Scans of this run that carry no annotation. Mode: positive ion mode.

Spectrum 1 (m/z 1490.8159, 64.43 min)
strong (>30%): 619.2615 873.4760 874.5348 899.6033 900.5260 901.6570 926.5344 1209.7468 1210.8438 1214.8215 1226.5165 1301.4200 1364.4691 1457.3109
medium (5-30%): 782.7264 854.5275 868.4946 875.5078 889.7003 891.5598 898.7814 925.6888 979.9773 1054.3666 1213.7405 1218.9585 1236.8649

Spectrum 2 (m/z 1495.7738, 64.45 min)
strong (>30%): 623.6136 720.5463 873.6289 879.5717 897.7560 899.5627 937.6904 1436.1738 1478.2389
medium (5-30%): 319.2685 625.6584 626.2915 682.4996 696.1964 717.7108 718.7449 769.6331 790.9443 798.6530 844.6691 855.4583 864.9159 871.5845 875.6765 877.8123 878.6539 891.5850 892.3208 901.9983 921.6586 983.1357 1059.8679 1131.8846 1193.8929 1266.3910 1422.3417

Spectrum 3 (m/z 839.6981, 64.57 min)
strong (>30%): 659.8048 677.7959 780.7511
medium (5-30%): 647.8445 658.9119 661.7966 676.8387 780.0210
weak (<5%): 646.8487 656.8816 660.7516 781.4095 821.8381

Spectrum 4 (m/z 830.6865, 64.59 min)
strong (>30%): 183.9995 689.6783
medium (5-30%): 184.9880 185.9552 688.7787 771.6590 787.6630 812.8141
weak (<5%): 446.3821 566.5212 631.6771 645.6584 647.6275 668.7853 687.7200 707.7329 770.7377 772.7002 811.9656 813.7768

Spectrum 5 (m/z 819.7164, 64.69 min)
strong (>30%): 183.9737
medium (5-30%): 184.9825 185.9707 634.6561 801.7603
weak (<5%): 355.1083 695.6970 721.7022 759.7350 760.6437

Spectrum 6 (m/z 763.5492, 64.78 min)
strong (>30%): 184.0728
medium (5-30%): 100.1115 185.0765 186.0772
weak (<5%): 101.1148 124.9996 146.9815 552.3309 608.3890 665.4531

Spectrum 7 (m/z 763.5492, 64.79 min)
strong (>30%): 184.0495 578.6403
medium (5-30%): 185.0671 186.0635 617.7388 622.7364 639.6974 663.4991 664.5597 665.5724 703.7132 705.8274 744.8698 745.7349
weak (<5%): 187.1964 497.3567 506.4402 525.4708 577.5903 579.5751 581.6855 608.4495 621.8549 638.7328 689.7627 700.0193 701.9803 702.8655 704.7488 717.7012 719.6163 720.6321 727.6657 728.7357 746.6703 747.6669

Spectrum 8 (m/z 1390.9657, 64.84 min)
strong (>30%): 685.5554 686.6820 727.7186 728.5750 798.9048 817.5540 827.6261 845.6493 871.4905 1329.1102 1373.2396
medium (5-30%): 442.5178 575.8331 671.4125 718.5782 765.5145 812.9471 821.5919 824.7684 825.7886 843.4442 851.5262 853.4930 923.7611 1014.6196 1023.9523 1026.7648 1111.4524 1137.8761 1202.9404 1328.3917 1331.1119 1346.3698 1355.2968 1372.1975 1375.0063

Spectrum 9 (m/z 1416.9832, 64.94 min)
strong (>30%): 825.4535 843.5204 853.6655 871.5568
medium (5-30%): 521.5820 547.6298 575.6229 754.5339 799.6263 817.5973 822.7823 827.6527 845.6946 851.5372 869.6052 879.5692 897.5037 994.1063 1163.6698 1223.6749 1312.9805 1315.5862 1329.2827 1332.5551 1357.1232 1375.0811 1380.0012 1385.1459 1394.7383 1398.3656 1399.3306 1410.2432
weak (<5%): 870.5190 1254.5520 1328.3904 1400.2567

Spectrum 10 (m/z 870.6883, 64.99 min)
strong (>30%): 183.9857
medium (5-30%): 685.6754 769.5731 810.7512 811.7159 852.8962
weak (<5%): 184.8436 207.9674 504.4534 522.4308 546.4534 574.4656 575.6849 586.4084 588.4570 606.5372 623.4968 687.5902 783.0071 785.5875 809.1890 812.8184 824.8316 827.6729 834.5542 851.8752 853.8407

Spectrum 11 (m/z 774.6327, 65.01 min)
strong (>30%): 183.9639
medium (5-30%): 633.6342 731.5165 756.7466
weak (<5%): 184.8430 390.2573 414.3184 589.6838 619.6945 651.7107 714.8021 732.6094 755.7162 757.7476

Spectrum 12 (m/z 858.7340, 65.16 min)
strong (>30%): 184.0727
medium (5-30%): 185.0763 678.6727
weak (<5%): 120.9658 124.9992 164.0079 186.0758 207.9978 294.3147 312.3251 384.3842 491.2462 673.5157 695.6174 717.6167 771.4912 815.5842

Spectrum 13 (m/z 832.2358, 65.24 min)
strong (>30%): 221.0839 281.0502 341.0167 355.0687
medium (5-30%): 147.0652 149.0445 184.0728 207.0318 225.0423 239.0944 266.9983 285.0089 299.0606 326.9647 344.9750 359.0273 400.9831 415.0352
weak (<5%): 167.0551 167.9793 185.0767 209.0114 223.0638 295.1021 324.9847 418.9944 429.0868 460.9496 475.0008 489.0548 491.2385

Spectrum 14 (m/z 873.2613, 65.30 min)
strong (>30%): 184.0029 599.5700 687.7137 813.6072 814.6899 854.8122 855.7603
medium (5-30%): 185.0580 185.9287 275.0128 488.4608 492.4048 548.3362 575.6721 576.6379 591.2938 593.3391 688.9157 717.8783 731.7423 732.7548 741.7570 749.5311 771.6848 773.8403 787.9808 790.7012 799.7953 810.1490 812.1298 815.6951 829.7556 830.6797 856.6682
weak (<5%): 571.2020 797.9061

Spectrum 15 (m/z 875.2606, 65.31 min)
strong (>30%): 815.7076 816.7115
medium (5-30%): 601.7009 689.7865 690.7459 691.7408 733.8128 734.7822 831.6827 832.7805 856.8266 857.8030
weak (<5%): 275.0356 488.6501 493.5358 507.0148 590.2648 591.3870 599.6206 600.6991 613.5573 619.7381 621.1942 671.9119 672.9553 705.9204 743.8389 751.8043 752.6774 773.4196 774.9836 787.6712 814.8568 817.7007 840.0168 858.9427

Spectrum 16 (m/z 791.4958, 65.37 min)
strong (>30%): 417.4267 435.4318 606.5936
medium (5-30%): 183.9722 321.9222 605.6190 645.6691 649.6629 650.6382 667.6675 693.6398 772.6750 773.9299 774.5596
weak (<5%): 184.9722 291.3050 305.2671 319.3641 333.3986 347.3556 361.4400 434.0511 441.2635 452.4843 463.2894 647.7413 648.7131 671.6669 731.5690 732.6646 747.5308 761.4999

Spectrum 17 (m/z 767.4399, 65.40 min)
strong (>30%): 375.3536 393.3554 707.5173
medium (5-30%): 183.9836 339.9620 620.6218 621.6172 625.5842 626.5574 642.6063 643.6972 646.6490 647.6852 668.6401 669.5712 708.6908 748.6623 749.7134 750.4204
weak (<5%): 305.3673 364.3563 392.1346 441.3118 481.2915 497.2459 498.2959 619.6530 641.8000 685.5229 709.6793 710.5661 711.6055 723.5847 724.5651 725.4826 730.2454

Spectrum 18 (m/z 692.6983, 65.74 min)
strong (>30%): 184.0728
medium (5-30%): 309.2793
weak (<5%): 95.0850 100.0264 109.1008 123.1160 175.9894 339.4038 340.3604 393.3956 495.0693 522.4986 657.6595

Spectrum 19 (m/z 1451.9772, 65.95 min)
strong (>30%): 274.9684
medium (5-30%): 256.9582 275.9719 575.5016 576.5055 577.5085 601.5176 602.5210 603.5255
weak (<5%): 93.0692 95.0851 97.1007 107.0851 109.1008 121.1008 123.1163 135.1164 137.1323 149.1321 176.9919 195.0023 237.2206 247.2412 263.2359 265.2523 266.2554 276.9730 573.4859 574.4900 604.5359 605.5371 850.4673 876.4795

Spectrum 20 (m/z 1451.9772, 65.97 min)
strong (>30%): 576.5851 602.6176 849.5874 850.5433 875.5790 876.5583 877.5480
medium (5-30%): 575.6041 577.5997 601.6249 603.6355 847.5228 848.6024 851.5347 878.5538
weak (<5%): 573.5851 574.6389 604.6265 605.6880 831.5437 832.5292 833.5698 857.5585 858.5591 859.5558 879.5920

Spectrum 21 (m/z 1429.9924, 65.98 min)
strong (>30%): 576.5878 595.2551 849.1116 852.6498 853.4124 854.6127 905.7896 965.7065 1125.5334 1369.6707 1397.0533 1411.2311 1412.1216 1412.9130
medium (5-30%): 519.4918 560.0193 599.3217 604.6101 629.8589 845.9420 871.5775 873.7507 954.2712 994.7705 1066.2671 1086.2256 1118.9401 1124.7629 1156.9636 1166.1733 1226.3746 1252.1117 1299.5367 1302.2777 1325.1351 1394.7273

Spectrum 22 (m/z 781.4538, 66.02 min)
strong (>30%): 389.4044 407.3793
medium (5-30%): 339.9855 764.2953
weak (<5%): 263.2717 277.2822 293.3181 305.3062 319.3789 405.9149 762.6949

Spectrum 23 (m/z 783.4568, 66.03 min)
strong (>30%): 389.4586 407.4564 766.3143
medium (5-30%): 340.1089 341.1029 342.1263 390.4801 599.7407 723.5748 724.7471 764.0596
weak (<5%): 181.2329 184.2071 305.3248 307.3214 540.6369 546.7120 600.7059 642.6666 700.8456 726.7872 740.6875 764.8583

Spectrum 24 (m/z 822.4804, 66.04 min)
strong (>30%): 183.9953 763.5982 779.6295
medium (5-30%): 681.7584 724.6587 803.9611 804.7745
weak (<5%): 462.4858 495.5096 510.5825 521.5614 523.5529 536.5812 548.5869 549.6348 551.5565 553.6203 563.6614 566.5828 575.6285 605.6672 637.7186 639.6471 659.8815 662.8742 676.7219 698.7754 699.7356 721.7957 764.7620 765.7556 776.9673 787.7438 790.9595 805.7839 813.4473

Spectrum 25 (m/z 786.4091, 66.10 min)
strong (>30%): 184.0727 786.4121
medium (5-30%): 339.2885 395.3505
weak (<5%): 124.9999 212.0493 313.2727 367.3195 392.2922 423.3843 718.9875 783.7845

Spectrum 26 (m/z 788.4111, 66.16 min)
strong (>30%): 184.0110 647.6692
medium (5-30%): 393.3613 603.6259 769.8808 770.7737
weak (<5%): 185.0098 392.3099 396.4728 448.4480 449.4447 690.5629 727.7095

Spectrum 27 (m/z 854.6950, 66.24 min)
strong (>30%): 183.9472
medium (5-30%): 713.7541 794.6837 795.6731 810.6812 811.6686 836.7781
weak (<5%): 184.9988 339.9303 358.0047 504.2816 592.5606 599.5428 655.6511 671.6555 691.6670 711.8509 712.7026 731.7982 796.8259 809.9493 835.9135 837.6890

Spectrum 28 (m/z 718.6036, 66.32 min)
strong (>30%): 184.0728
medium (5-30%): 524.5747
weak (<5%): 124.9996 577.5156

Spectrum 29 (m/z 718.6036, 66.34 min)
strong (>30%): 524.6613
medium (5-30%): 184.0192 577.5773
weak (<5%): 525.6137 699.8329 700.7462 701.6197

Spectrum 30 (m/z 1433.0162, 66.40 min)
strong (>30%): 849.3607 857.5485 858.5658 871.5802 1356.5609 1415.0443 1415.8618 1421.7040
medium (5-30%): 769.7030 839.4426 841.6052 850.7172 853.5773 855.5376 856.4873 859.4895 867.6698 869.4053 872.6985 885.6627 886.6973 898.4036 908.8043 982.7081 1118.5391 1160.0981 1160.8578 1234.3999 1303.1576 1319.0236 1359.3066 1373.2893 1375.0337 1398.4712 1412.9387 1416.7188

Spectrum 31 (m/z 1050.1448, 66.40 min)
strong (>30%): 524.5749 525.5778 526.5809
weak (<5%): 268.2993 269.3024 296.3305 297.3337 507.5675

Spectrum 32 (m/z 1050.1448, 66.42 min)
strong (>30%): 524.7001 525.6644 526.6429

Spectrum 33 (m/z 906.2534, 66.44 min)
strong (>30%): 184.0728 221.0839 281.0504 341.0168 355.0688 359.0274
medium (5-30%): 147.0652 149.0445 185.0766 207.0317 225.0423 239.0943 266.9984 285.0089 299.0607 326.9647 400.9832 415.0356 429.0874
weak (<5%): 124.9993 167.0552 209.0113 295.1022 324.9847 344.9751 418.9941 460.9491 475.0016 489.0555 534.9687

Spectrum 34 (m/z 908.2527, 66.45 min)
strong (>30%): 147.0653 149.0444 184.0728 221.0838 225.0423 281.0503 299.0609 341.0167 342.0174 343.0148 355.0687 356.0693 357.0662 359.0273
medium (5-30%): 185.0764 207.0317 222.0843 223.0801 239.0943 266.9980 282.0508 283.0473 285.0089 300.0612 301.0586 360.0278 361.0252 400.9834 401.9840 402.9815 415.0352 416.0366 417.0337 429.0876 430.0880 431.0853

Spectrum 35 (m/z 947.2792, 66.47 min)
strong (>30%): 865.8325 886.8130 929.0513 929.9009
medium (5-30%): 603.6837 646.6754 663.6603 771.7805 777.6932 783.7328 811.9726 815.7087 823.8541 828.8773 829.6904 840.5331 859.0028 859.9389 864.8216 870.9204 884.8879 885.7885 887.7281 888.7542 889.9400 901.0198 901.8463 910.9778 912.0004 916.2973 917.5155 926.1719
weak (<5%): 751.9387 755.5987 904.8237 924.5300

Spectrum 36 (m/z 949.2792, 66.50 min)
strong (>30%): 864.8362 866.8280 888.7003 889.7446 890.8965 930.8907 931.8314
medium (5-30%): 309.2800 355.3073 492.6745 572.7064 579.6856 607.6622 611.5314 621.3837 642.4724 659.7695 666.6490 782.7255 789.8591 810.0244 819.1983 838.7449 862.0145 863.5901 865.9794 867.7982 891.7252 903.6472 904.9592 912.9730 914.0145 914.8517 932.8048 939.6506 940.7466

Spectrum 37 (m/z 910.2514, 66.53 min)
strong (>30%): 147.0652 149.0445 184.0730 221.0841 222.0841 223.0799 225.0425 281.0506 283.0477 341.0169 342.0174 343.0149 355.0689 356.0695 357.0668 358.0676 359.0296 361.0253 431.0851
medium (5-30%): 151.0413 207.0316 226.0436 227.0390 239.0942 266.9981 282.0507 285.0095 286.0089 299.0604 301.0578 344.0146 345.0134 360.0280 402.9810 417.0346 432.0882

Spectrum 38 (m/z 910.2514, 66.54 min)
strong (>30%): 357.1214 429.1569 430.1487 431.1539 432.1528 433.1376
medium (5-30%): 266.9788 269.0385 281.0588 283.0381 341.0624 342.0547 343.0796 344.0343 355.1305 356.1218 358.1353 359.1985 505.2073 892.0557 893.1509
weak (<5%): 223.1456 282.0791 284.1443 327.0765 345.0663 361.0457 503.2198 504.3127 506.1658 507.2910 649.6265 824.8604 825.8655 850.7001 851.9420

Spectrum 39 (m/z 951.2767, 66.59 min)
strong (>30%): 865.7955 866.8674 932.9126 933.8576
medium (5-30%): 546.5969 548.5419 574.4131 863.8439 868.8583 874.8930 888.7462 890.5869 891.6681 892.8678 893.8022 934.8112 942.0054
weak (<5%): 519.8005 589.8431 646.7044 662.7906 677.8528 689.9194 692.8315 695.7625 757.5656 765.8396 804.7862 808.7287 834.8259 907.1443 907.9304 908.9728 914.8354 915.9100 921.3985

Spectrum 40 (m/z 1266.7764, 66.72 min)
strong (>30%): 1208.1139 1249.2793 1250.1617
medium (5-30%): 741.6124 796.6948 846.0270 889.4660 903.1395 911.8393 927.9698 952.7278 983.7076 1008.9902 1019.3856 1024.1934 1045.7302 1065.2131 1073.9635 1094.4183 1096.2576 1137.7153 1149.9475 1165.0698 1193.2338 1194.1090 1207.1870 1210.0001 1221.3300 1223.3416 1224.0654 1225.0715 1232.0997 1235.9508 1254.1013 1258.3828 1259.6351

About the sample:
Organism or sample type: Homo sapiens
Mass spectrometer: LTQ Orbitrap Velos
Preparation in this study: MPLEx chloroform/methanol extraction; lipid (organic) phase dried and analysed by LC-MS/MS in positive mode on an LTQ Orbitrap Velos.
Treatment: MERS-CoV delta35 mutant infection
Method: lipidomics, positive mode
Material: Calu-3 2B4 cells
Time: 0 hours
Dataset: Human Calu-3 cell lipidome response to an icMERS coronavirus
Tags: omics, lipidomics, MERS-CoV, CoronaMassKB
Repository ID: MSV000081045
